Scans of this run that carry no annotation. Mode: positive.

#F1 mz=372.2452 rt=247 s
312.2946 [100.0]
355.4072 [16.3]
313.3860 [12.2]
337.3291 [10.4]
335.2024 [9.5]
354.3134 [5.7]
260.2632 [5.6]
277.9496 [5.6]
105.1096 [5.5]
299.7317 [4.3]

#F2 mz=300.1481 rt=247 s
283.1844 [100.0]
282.2448 [88.6]
238.2801 [18.0]
123.0310 [13.5]
239.1756 [6.9]
99.0973 [5.7]
244.2633 [5.2]
184.0648 [4.6]
144.1070 [4.5]
236.2951 [4.4]

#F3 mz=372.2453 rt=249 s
354.3864 [100.0]
355.2817 [24.7]
260.1631 [22.6]
112.1456 [13.4]
241.2706 [13.3]
129.1228 [13.0]
356.2055 [12.7]
130.1132 [9.7]
300.3130 [9.2]
310.3478 [8.5]
243.1534 [7.2]
339.3306 [7.2]
226.0837 [7.1]
327.9933 [6.6]
242.2292 [4.6]
283.1676 [4.5]
87.0774 [4.3]
269.1692 [4.1]

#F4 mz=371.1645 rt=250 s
259.1902 [100.0]
128.9884 [56.4]
353.4024 [45.8]
310.2618 [35.4]
356.3845 [30.2]
147.0198 [22.6]
355.1852 [19.3]
241.1609 [18.5]
268.1652 [18.4]
289.1693 [13.3]
311.3343 [12.7]
111.1196 [10.1]
255.2447 [9.2]
354.1700 [7.6]
339.6551 [7.1]
228.1839 [6.8]
271.1109 [6.3]
299.2251 [6.1]

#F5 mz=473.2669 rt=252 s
431.3880 [100.0]
415.2025 [70.8]
460.8255 [59.5]
329.1505 [59.2]
413.1289 [41.8]
455.3581 [41.3]
235.2437 [39.1]
357.2679 [37.8]
391.1005 [37.5]
371.3130 [36.0]
414.0772 [35.3]
383.0834 [31.1]
209.0807 [28.9]
367.2037 [27.6]
337.2861 [27.6]
241.2498 [26.2]
297.2727 [25.9]
443.2870 [25.0]

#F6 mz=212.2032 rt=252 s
137.1756 [100.0]
152.1623 [64.6]
171.1659 [36.5]
136.0961 [14.3]
156.2029 [13.8]
126.1688 [12.7]
141.1039 [6.2]

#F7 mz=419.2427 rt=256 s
265.3068 [100.0]
292.9060 [100.0]
274.9674 [72.4]
401.4614 [70.0]
211.1492 [67.1]
359.3885 [43.7]
336.8890 [38.2]
389.3083 [35.0]
387.6703 [28.5]
253.2845 [24.9]
378.0168 [23.0]
341.2292 [21.3]
195.0922 [21.1]
255.1718 [18.2]
71.0952 [17.5]
328.7040 [17.5]
383.4284 [17.4]
305.3132 [16.7]

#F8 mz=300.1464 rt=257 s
300.1460 [100.0]
110.0340 [0.9]
122.8319 [0.9]
204.9842 [0.9]
115.0888 [0.9]

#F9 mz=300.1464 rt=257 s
282.3221 [100.0]
225.2099 [83.6]
240.1880 [57.9]
283.2048 [55.1]
239.2639 [49.3]
258.2004 [26.0]
272.3057 [23.1]
243.9551 [18.4]
257.2791 [16.3]
194.2483 [12.0]
99.1126 [10.6]

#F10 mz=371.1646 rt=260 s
371.1646 [100.0]
129.0557 [3.3]
293.2910 [2.1]
227.0398 [1.8]
256.0355 [1.7]
309.6862 [1.7]
299.8976 [1.7]
311.2954 [1.7]
329.9971 [1.6]

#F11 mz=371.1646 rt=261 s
259.2906 [100.0]
146.9739 [62.2]
129.0602 [28.2]
311.1823 [26.4]
241.2087 [22.7]
355.2614 [20.8]
228.2766 [13.9]
257.0432 [11.0]
335.3593 [7.4]
255.1898 [7.2]
339.3635 [6.9]
362.8835 [6.0]
128.0022 [5.5]
327.7098 [5.3]
197.9437 [4.9]
298.8169 [4.6]
155.1919 [4.4]
283.2846 [4.2]

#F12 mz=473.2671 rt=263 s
456.3721 [100.0]
357.2392 [66.5]
372.2856 [40.1]
251.2083 [33.5]
390.6689 [32.1]
405.0909 [30.5]
451.9232 [29.9]
428.9969 [27.4]
427.1286 [25.9]
391.3193 [24.5]
455.4083 [24.2]
415.9225 [23.2]
218.1827 [22.0]
326.2765 [21.9]
291.2626 [21.5]
459.4504 [20.2]
371.3576 [20.0]
413.2155 [18.5]

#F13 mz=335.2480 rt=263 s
274.1945 [100.0]
238.2176 [58.0]
335.2477 [19.1]
299.2719 [5.8]

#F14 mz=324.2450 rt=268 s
306.2751 [100.0]
289.3000 [28.7]
181.0471 [23.5]
307.2639 [22.1]
282.8872 [21.0]
249.2803 [20.0]
211.2574 [19.9]
209.1944 [19.7]
264.1514 [18.7]
123.0814 [15.4]
161.0157 [10.6]
186.2355 [6.8]
279.2828 [6.3]

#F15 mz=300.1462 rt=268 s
300.1460 [100.0]
255.3004 [0.8]
203.8760 [0.8]
285.1643 [0.7]
282.2455 [0.7]
296.2238 [0.7]
170.1627 [0.7]
94.0241 [0.6]
104.0253 [0.6]
100.0199 [0.6]

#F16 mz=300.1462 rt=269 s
282.2595 [100.0]
254.2686 [49.7]
283.2019 [44.5]
193.2070 [25.0]
268.3292 [13.7]
281.1664 [12.5]
186.1935 [9.9]
242.2174 [6.0]
144.9339 [5.9]
273.2799 [5.1]
97.1019 [5.0]
99.1262 [4.7]
144.1219 [4.5]

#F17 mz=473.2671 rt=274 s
415.0552 [100.0]
357.1265 [72.8]
391.0813 [61.0]
456.3927 [60.3]
429.2025 [60.1]
394.3663 [33.6]
323.3659 [29.3]
379.2667 [26.2]
219.0702 [25.7]
250.8355 [19.8]
310.2396 [18.7]
330.2858 [17.9]
455.0483 [17.8]
358.4047 [17.0]
417.2848 [14.4]
371.1810 [11.3]
241.0423 [11.0]
157.0513 [10.9]

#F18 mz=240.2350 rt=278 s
222.1219 [100.0]
139.1753 [40.5]
223.0523 [37.3]
165.0949 [36.1]
194.8549 [35.3]
178.1806 [33.8]
166.1350 [24.2]
181.0327 [23.6]
151.1018 [21.6]
198.9916 [16.5]
152.0880 [16.2]
132.9651 [7.0]
170.1458 [6.5]

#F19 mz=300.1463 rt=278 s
300.1460 [100.0]
239.2497 [3.7]
260.7413 [0.7]
253.2821 [0.7]
134.8989 [0.6]

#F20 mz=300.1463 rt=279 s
283.3296 [100.0]
282.3224 [52.9]
240.1919 [26.8]
280.8356 [18.7]
254.1764 [17.8]
265.1996 [16.8]
106.0634 [5.9]
277.1546 [5.0]
169.1786 [4.3]

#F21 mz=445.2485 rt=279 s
428.9473 [100.0]
384.9640 [18.3]
427.7874 [12.3]
363.2757 [11.5]
427.0389 [11.5]
437.2336 [4.7]
341.1529 [4.2]
364.0901 [4.1]

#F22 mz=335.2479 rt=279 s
274.1945 [100.0]
238.2177 [20.8]
335.2488 [16.5]
299.2719 [4.6]

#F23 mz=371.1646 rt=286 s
259.2136 [100.0]
129.0687 [70.8]
353.3649 [60.8]
147.0395 [44.3]
311.2783 [37.5]
241.0094 [37.4]
268.3096 [20.1]
177.0457 [18.6]
111.0694 [18.4]
228.1614 [18.1]
245.0815 [18.1]
354.2189 [17.7]
312.3486 [16.3]
362.2920 [13.7]
269.3094 [13.1]
333.2488 [12.8]
125.0204 [12.5]
354.9097 [10.2]

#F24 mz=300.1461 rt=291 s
300.1465 [100.0]
239.2204 [1.7]
112.8975 [0.7]
204.8837 [0.7]
229.0468 [0.7]
221.1516 [0.7]
124.8772 [0.7]
298.3739 [0.7]
263.9221 [0.7]

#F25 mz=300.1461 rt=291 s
282.2976 [100.0]
238.1440 [94.8]
239.2578 [37.9]
212.1614 [17.3]
198.9950 [14.6]
88.0697 [12.9]
90.0396 [12.6]
188.0129 [10.6]
240.2100 [9.1]
147.0691 [7.7]
258.8558 [7.0]
155.1890 [6.7]
264.0756 [5.7]

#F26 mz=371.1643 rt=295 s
259.2440 [100.0]
311.2122 [85.6]
310.2748 [81.1]
129.0449 [74.7]
353.3888 [61.0]
147.0714 [45.6]
312.2003 [36.4]
241.0972 [27.7]
355.1471 [20.9]
85.1035 [18.2]
227.1801 [16.8]
352.3452 [11.4]
133.0906 [11.3]
111.0581 [11.2]
354.3795 [10.0]
362.2590 [9.8]
157.0320 [8.7]
149.1420 [8.6]

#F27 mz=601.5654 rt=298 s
301.2675 [100.0]
541.0131 [18.4]
556.8002 [12.1]
584.4005 [10.3]
590.0507 [8.5]
517.2514 [8.3]
314.2655 [7.3]
407.0933 [7.0]
542.2035 [6.8]
313.3635 [6.6]
543.2553 [6.5]
347.2767 [5.4]
545.3611 [5.2]
396.4403 [4.9]
322.2089 [4.9]
565.7474 [4.5]
487.4007 [4.1]

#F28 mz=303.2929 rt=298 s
242.2402 [100.0]
241.2372 [29.9]
303.2922 [18.0]
240.2338 [13.9]

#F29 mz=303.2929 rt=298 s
242.2249 [100.0]
241.2412 [68.8]
240.2475 [19.9]

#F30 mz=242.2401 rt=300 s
241.2370 [100.0]
242.2398 [40.9]
242.1221 [13.0]
241.2001 [1.7]
242.0894 [1.6]
241.2850 [0.9]
242.1760 [0.8]
242.1950 [0.6]

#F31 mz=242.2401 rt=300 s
225.1730 [100.0]
224.2454 [75.0]
207.2011 [57.6]
215.2029 [33.8]
110.1017 [22.2]
201.2434 [20.0]
225.7886 [19.8]
98.0245 [11.0]
142.1884 [7.7]
206.1816 [5.1]
128.0928 [4.1]

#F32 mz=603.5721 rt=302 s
545.2679 [100.0]
586.7175 [93.3]
510.4518 [71.8]
585.6308 [67.5]
524.5646 [52.9]
431.1046 [47.3]
283.1687 [46.6]
567.2308 [44.6]
521.3137 [44.2]
575.4093 [43.1]
529.4557 [40.1]
519.1310 [39.5]
547.4193 [37.6]
149.1017 [33.7]
594.4332 [33.5]
559.6292 [33.1]
595.0854 [32.6]
353.3067 [29.2]

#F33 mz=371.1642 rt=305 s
311.1802 [100.0]
259.2309 [49.9]
128.9852 [26.6]
352.3589 [21.5]
312.2168 [16.4]
241.0432 [15.8]
111.1399 [14.5]
147.1060 [14.2]
209.2286 [12.1]
85.0737 [11.5]
228.0567 [11.1]
353.3173 [10.8]
227.2208 [8.8]
121.1597 [7.2]
355.2071 [7.0]
183.1823 [6.5]
109.1284 [5.9]
336.2515 [5.6]

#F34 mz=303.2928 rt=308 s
242.2399 [100.0]
241.2368 [27.0]
303.2917 [18.3]
240.2335 [14.7]

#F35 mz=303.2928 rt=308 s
242.2715 [100.0]
241.2611 [69.2]
240.2621 [19.1]

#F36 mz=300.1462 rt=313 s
300.1462 [100.0]
90.0554 [3.5]
282.2452 [1.4]
233.7961 [0.8]
90.1042 [0.8]
195.0916 [0.8]
113.0928 [0.8]
279.8905 [0.8]
100.9116 [0.7]
104.0200 [0.7]
256.9441 [0.7]
211.2075 [0.7]
96.9553 [0.6]

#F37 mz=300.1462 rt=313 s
283.3555 [100.0]
155.0651 [20.0]
166.0735 [13.9]
123.1062 [12.7]
215.0642 [11.3]
265.2198 [11.1]
225.2533 [7.2]
124.1545 [4.7]

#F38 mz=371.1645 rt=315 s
311.3647 [100.0]
128.9646 [86.7]
259.1878 [85.3]
146.9765 [62.3]
310.1328 [57.3]
353.3488 [48.8]
355.0520 [37.9]
241.0038 [28.5]
111.0402 [24.8]
227.1765 [21.5]
312.3373 [20.3]
352.3901 [11.3]
297.3415 [9.6]
278.2683 [9.4]
336.2021 [9.1]
327.2375 [9.0]
85.1134 [8.9]
355.9896 [8.5]

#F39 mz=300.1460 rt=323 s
300.1458 [100.0]
283.1820 [0.8]
261.1936 [0.8]
221.9251 [0.8]
214.9082 [0.7]
156.8154 [0.7]
241.9550 [0.7]
269.9049 [0.7]
96.9086 [0.6]
172.1088 [0.6]

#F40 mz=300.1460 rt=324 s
282.3222 [100.0]
283.2960 [52.4]
238.2203 [16.0]
187.1954 [13.4]
243.1302 [9.1]
200.0482 [8.7]
111.1461 [8.6]
125.1356 [7.0]
264.2567 [6.7]
99.9935 [6.6]
229.1808 [6.5]
268.2718 [6.4]
258.2618 [5.9]
145.0954 [5.3]
225.1511 [4.9]

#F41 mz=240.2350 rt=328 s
223.2802 [100.0]
181.0405 [81.0]
180.2154 [46.0]
100.1307 [40.0]
164.1944 [32.8]
194.1961 [28.8]
217.1016 [27.8]
225.1476 [21.3]
206.2619 [21.0]
109.1166 [20.2]
199.1809 [16.5]
155.0184 [16.3]
114.0928 [14.8]

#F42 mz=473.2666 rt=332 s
408.7453 [100.0]
456.3942 [65.6]
455.4050 [53.0]
391.1588 [45.7]
464.8276 [38.0]
240.8878 [25.4]
375.1161 [24.2]
415.4280 [23.0]
441.4336 [21.2]
429.0914 [17.0]
391.9812 [12.6]
212.1898 [11.5]
413.1874 [9.9]
366.3560 [7.5]
220.0049 [6.9]
211.1044 [6.3]
255.2657 [6.0]
339.2460 [5.7]

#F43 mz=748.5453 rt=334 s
133.0864 [100.0]
184.0740 [40.8]
177.1136 [16.7]
570.7490 [7.7]
501.9115 [7.6]
225.0033 [7.6]
312.9823 [7.1]
657.5836 [7.1]
744.6820 [7.0]
720.0715 [6.9]
582.0123 [6.7]
367.6739 [6.4]
262.7163 [6.4]
342.1255 [6.4]
440.9801 [6.3]
191.7708 [6.3]
444.4012 [6.3]
482.5856 [6.2]

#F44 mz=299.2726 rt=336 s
238.1486 [100.0]
281.2196 [10.2]
183.0878 [5.6]
239.2507 [4.3]
277.7718 [4.1]

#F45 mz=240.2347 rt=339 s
181.1488 [100.0]
164.1792 [91.3]
150.1684 [68.8]
223.1871 [52.1]
183.9479 [37.6]
170.2148 [34.4]
222.2551 [32.5]
137.0959 [30.9]
156.0689 [26.9]
212.1258 [21.9]
106.0609 [21.4]
155.1920 [19.3]
67.0807 [18.8]
113.0399 [15.2]
100.0844 [12.4]
97.1147 [8.9]
169.1504 [4.1]

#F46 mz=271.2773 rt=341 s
240.2335 [100.0]
271.2758 [73.4]
254.2492 [16.9]

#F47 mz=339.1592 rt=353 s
321.2603 [100.0]
142.9572 [74.0]
247.2119 [24.2]
279.2597 [8.8]
198.9002 [6.8]
84.1013 [6.4]
88.0608 [6.0]
251.2876 [5.6]
281.1814 [5.3]
297.2684 [5.2]
82.0210 [4.9]
247.8206 [4.6]
85.0054 [4.5]

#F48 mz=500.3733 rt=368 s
359.2187 [100.0]
483.4228 [14.4]
482.3226 [13.7]
399.2641 [5.5]
358.3880 [4.8]

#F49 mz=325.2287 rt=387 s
307.1866 [100.0]
176.0634 [50.7]
95.0976 [28.9]
297.1340 [21.0]
308.3271 [18.1]
251.2554 [14.2]
117.1309 [10.6]
192.9184 [8.0]
167.2141 [7.9]
181.1919 [7.1]
263.1904 [7.0]
156.1106 [5.4]
183.1978 [5.1]
271.7588 [4.9]
186.1690 [4.7]
209.2204 [4.5]
236.1300 [4.3]
151.1925 [4.1]

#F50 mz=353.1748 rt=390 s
142.9186 [100.0]
336.3820 [27.9]
335.4001 [20.1]
292.3463 [19.9]
279.3231 [7.8]

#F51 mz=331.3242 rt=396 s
270.2714 [100.0]
269.2684 [29.0]
268.2651 [12.7]

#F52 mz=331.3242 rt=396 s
269.2966 [100.0]
270.2638 [24.2]
268.2932 [16.1]

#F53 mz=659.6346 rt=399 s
642.5767 [100.0]
641.7086 [40.4]
633.8442 [39.2]
599.4749 [35.4]
577.2589 [23.1]
600.2079 [22.3]
601.2848 [20.3]
574.2548 [20.2]
329.4063 [19.9]
579.4527 [18.1]
543.5147 [16.2]
615.9938 [14.5]
488.2247 [13.7]
516.2374 [12.8]
428.3433 [11.8]
591.3475 [11.6]
331.7176 [11.5]
383.1210 [11.3]

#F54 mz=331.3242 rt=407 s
270.2715 [100.0]
269.2683 [27.4]
268.2653 [11.9]

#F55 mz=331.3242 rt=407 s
269.3548 [100.0]
270.3282 [89.6]
268.3763 [20.4]

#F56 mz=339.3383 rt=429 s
84.0680 [100.0]
114.0813 [25.6]
321.3022 [25.6]
265.2209 [8.0]

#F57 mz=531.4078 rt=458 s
184.0741 [100.0]
185.0777 [37.5]
186.0785 [26.1]

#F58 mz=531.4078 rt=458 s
184.0709 [100.0]
512.4797 [65.4]
513.4536 [42.4]
185.0707 [30.9]
186.1637 [12.0]

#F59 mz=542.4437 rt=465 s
283.2650 [100.0]
215.1291 [99.4]
542.4445 [69.4]

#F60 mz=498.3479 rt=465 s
480.3903 [100.0]
479.4037 [39.3]
184.0649 [32.3]
185.0659 [12.1]
104.1388 [8.1]
186.0691 [8.1]
478.3242 [5.1]

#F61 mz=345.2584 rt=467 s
156.1191 [100.0]
285.3092 [57.2]
172.1261 [46.2]

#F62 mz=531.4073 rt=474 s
184.0743 [100.0]
104.1075 [45.3]
185.0779 [25.6]
105.1108 [11.2]
512.3951 [10.2]
531.4084 [8.0]
186.0787 [6.4]

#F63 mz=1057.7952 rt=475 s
529.6270 [100.0]
632.4817 [25.2]
511.4269 [18.2]
543.3926 [7.5]
528.5999 [7.3]

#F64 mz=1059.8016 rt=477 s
184.0742 [100.0]
104.1074 [79.2]
530.4050 [60.8]
531.4078 [45.9]
529.4023 [42.0]
185.0777 [19.3]
105.1106 [15.5]
512.3943 [9.3]
511.3900 [7.6]
513.3939 [6.5]
186.0786 [6.2]
492.3076 [6.2]

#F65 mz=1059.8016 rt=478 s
530.4234 [100.0]
529.4069 [77.3]
531.4119 [53.2]
633.5479 [25.6]
512.4153 [16.8]
632.5138 [16.6]
634.5281 [16.0]
511.4354 [14.2]
551.4511 [8.0]
544.4855 [7.5]
513.4754 [7.3]
543.4266 [4.5]

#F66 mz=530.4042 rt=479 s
184.0744 [100.0]
104.1076 [43.3]
511.3918 [8.1]
530.4061 [7.6]
185.0781 [6.5]

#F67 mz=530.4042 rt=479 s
511.5980 [100.0]
184.0685 [24.5]
512.4341 [21.8]

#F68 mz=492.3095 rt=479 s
492.3099 [100.0]
146.9825 [21.2]
346.3347 [11.7]
448.2842 [2.4]
157.0870 [1.2]

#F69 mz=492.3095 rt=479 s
146.8906 [100.0]
346.3566 [86.0]
448.3620 [41.2]
368.3805 [36.8]
157.0170 [20.3]
474.4561 [19.0]
475.3671 [13.8]
431.2678 [11.5]
307.3739 [5.5]
463.3246 [5.1]
456.4980 [4.8]

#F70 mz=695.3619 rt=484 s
613.2985 [100.0]
635.3665 [59.2]
634.5178 [37.9]
531.3961 [27.0]
677.0002 [22.7]
632.3977 [20.6]
663.4556 [18.1]
369.2107 [15.3]
613.9147 [14.6]
621.5317 [13.4]
523.4253 [13.2]
184.1974 [13.0]
610.2845 [12.7]
678.5027 [11.3]
571.6237 [10.1]
461.4979 [9.5]
491.3273 [9.5]
668.9313 [8.7]

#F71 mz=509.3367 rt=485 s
466.5579 [100.0]
491.3444 [10.4]
368.3253 [4.3]

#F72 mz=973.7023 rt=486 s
487.3113 [100.0]
469.2529 [22.4]
346.3092 [16.8]
912.4987 [7.5]
486.4397 [7.3]

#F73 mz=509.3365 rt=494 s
466.4018 [100.0]
448.3596 [84.7]
491.3812 [13.9]

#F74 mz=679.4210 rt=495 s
662.4786 [100.0]
661.4448 [84.6]
401.2200 [20.1]
291.3094 [5.8]
597.2485 [5.3]
660.4952 [4.7]

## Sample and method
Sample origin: Homo sapiens
Acquired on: LTQ Orbitrap Velos
Study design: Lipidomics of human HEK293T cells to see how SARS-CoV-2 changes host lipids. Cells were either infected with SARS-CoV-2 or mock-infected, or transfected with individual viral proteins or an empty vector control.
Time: 48 h
Treatment: viral protein orf6 plasmid
Strain: HEK293T
Material: cells
Study: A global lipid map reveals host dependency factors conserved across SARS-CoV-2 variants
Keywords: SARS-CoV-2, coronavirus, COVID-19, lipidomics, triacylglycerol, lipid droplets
